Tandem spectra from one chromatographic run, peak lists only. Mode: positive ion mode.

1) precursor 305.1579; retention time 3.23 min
```
135.042 | 19
196.975 | 19
305.158 | 1000
```

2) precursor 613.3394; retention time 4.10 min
```
287.058 | 30
613.341 | 1000
```

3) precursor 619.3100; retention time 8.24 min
```
499.363 | 111
500.370 | 64
619.310 | 1000
```

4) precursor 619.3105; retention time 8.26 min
```
499.364 | 72
500.367 | 32
539.352 | 28
619.310 | 1000
```

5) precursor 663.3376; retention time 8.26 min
```
543.386 | 57
661.451 | 26
663.337 | 1000
```

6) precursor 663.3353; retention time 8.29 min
```
543.381 | 71
563.408 | 33
663.335 | 1000
```

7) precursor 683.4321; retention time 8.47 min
```
683.432 | 1000
```

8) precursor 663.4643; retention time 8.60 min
```
661.447 | 63
663.464 | 1000
```

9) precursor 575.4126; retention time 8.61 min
```
573.401 | 154
575.414 | 1000
```

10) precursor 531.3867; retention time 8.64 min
```
529.369 | 103
531.388 | 1000
```

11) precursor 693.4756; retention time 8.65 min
```
693.224 | 10
693.478 | 1000
```

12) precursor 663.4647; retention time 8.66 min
```
184.073 | 57
661.465 | 24
663.467 | 1000
```

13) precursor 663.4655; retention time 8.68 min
```
184.074 | 41
663.464 | 1000
```

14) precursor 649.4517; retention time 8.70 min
```
649.452 | 1000
```

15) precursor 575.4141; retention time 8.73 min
```
574.397 | 15
575.414 | 1000
```

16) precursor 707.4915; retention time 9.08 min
```
707.490 | 1000
```

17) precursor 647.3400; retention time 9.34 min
```
527.391 | 35
647.340 | 1000
```

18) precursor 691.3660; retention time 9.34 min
```
571.424 | 73
691.365 | 1000
```

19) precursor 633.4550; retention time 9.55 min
```
133.088 | 36
633.455 | 1000
```

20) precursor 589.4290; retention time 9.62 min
```
589.428 | 1000
```

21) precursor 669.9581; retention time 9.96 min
```
133.086 | 716
144.074 | 432
155.096 | 459
166.090 | 642
177.112 | 1000
188.105 | 426
210.117 | 422
333.188 | 355
377.215 | 469
421.239 | 446
```

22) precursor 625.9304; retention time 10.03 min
```
133.085 | 1000
144.075 | 589
166.092 | 562
177.111 | 432
221.137 | 432
265.165 | 393
283.264 | 429
377.216 | 538
421.239 | 365
```

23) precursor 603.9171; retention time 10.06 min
```
133.088 | 634
144.074 | 861
166.088 | 977
177.113 | 1000
188.102 | 484
221.142 | 661
265.166 | 327
333.191 | 363
377.214 | 419
471.328 | 316
```

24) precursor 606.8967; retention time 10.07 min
```
221.139 | 77
603.446 | 512
604.446 | 687
606.895 | 1000
```

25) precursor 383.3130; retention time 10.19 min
```
338.376 | 50
368.387 | 142
383.312 | 1000
```

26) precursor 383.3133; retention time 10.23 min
```
338.381 | 123
350.369 | 53
368.388 | 162
383.313 | 1000
```

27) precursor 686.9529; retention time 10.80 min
```
133.084 | 60
166.088 | 63
177.110 | 110
188.101 | 121
686.950 | 1000
```

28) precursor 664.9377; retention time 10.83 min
```
133.084 | 102
144.076 | 73
166.089 | 82
210.120 | 61
664.938 | 1000
```

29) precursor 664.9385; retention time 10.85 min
```
144.074 | 74
166.092 | 81
177.111 | 97
221.139 | 51
289.165 | 49
664.936 | 1000
```

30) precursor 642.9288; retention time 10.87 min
```
133.085 | 64
144.076 | 56
166.088 | 64
188.102 | 53
333.186 | 52
642.924 | 1000
```

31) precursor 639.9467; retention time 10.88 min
```
133.084 | 836
144.075 | 529
166.089 | 745
177.112 | 1000
188.103 | 278
265.163 | 325
333.195 | 235
377.210 | 603
513.372 | 235
```

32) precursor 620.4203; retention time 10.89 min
```
133.086 | 1000
144.075 | 990
166.092 | 426
177.113 | 704
221.138 | 480
393.208 | 413
513.378 | 403
```

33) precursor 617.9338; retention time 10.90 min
```
133.086 | 1000
134.091 | 207
144.077 | 478
166.086 | 817
177.115 | 468
178.115 | 167
188.105 | 442
377.215 | 515
421.241 | 167
570.315 | 195
613.359 | 363
615.452 | 428
```

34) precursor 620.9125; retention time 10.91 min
```
133.087 | 50
144.074 | 42
166.087 | 41
177.113 | 55
188.103 | 82
199.100 | 39
333.190 | 43
377.216 | 47
620.913 | 1000
```

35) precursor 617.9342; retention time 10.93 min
```
133.086 | 1000
144.077 | 1000
166.091 | 532
177.115 | 728
188.104 | 566
480.251 | 536
```

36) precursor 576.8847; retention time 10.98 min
```
133.085 | 87
144.074 | 74
166.088 | 91
177.112 | 84
188.104 | 77
377.211 | 105
499.357 | 97
576.885 | 1000
```

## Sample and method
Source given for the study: Homo sapiens
Instrument: maXis
Preparation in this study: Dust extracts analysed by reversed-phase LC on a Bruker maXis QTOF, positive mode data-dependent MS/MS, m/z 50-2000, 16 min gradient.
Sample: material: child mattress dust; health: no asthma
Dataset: Mattress Dust
Accession: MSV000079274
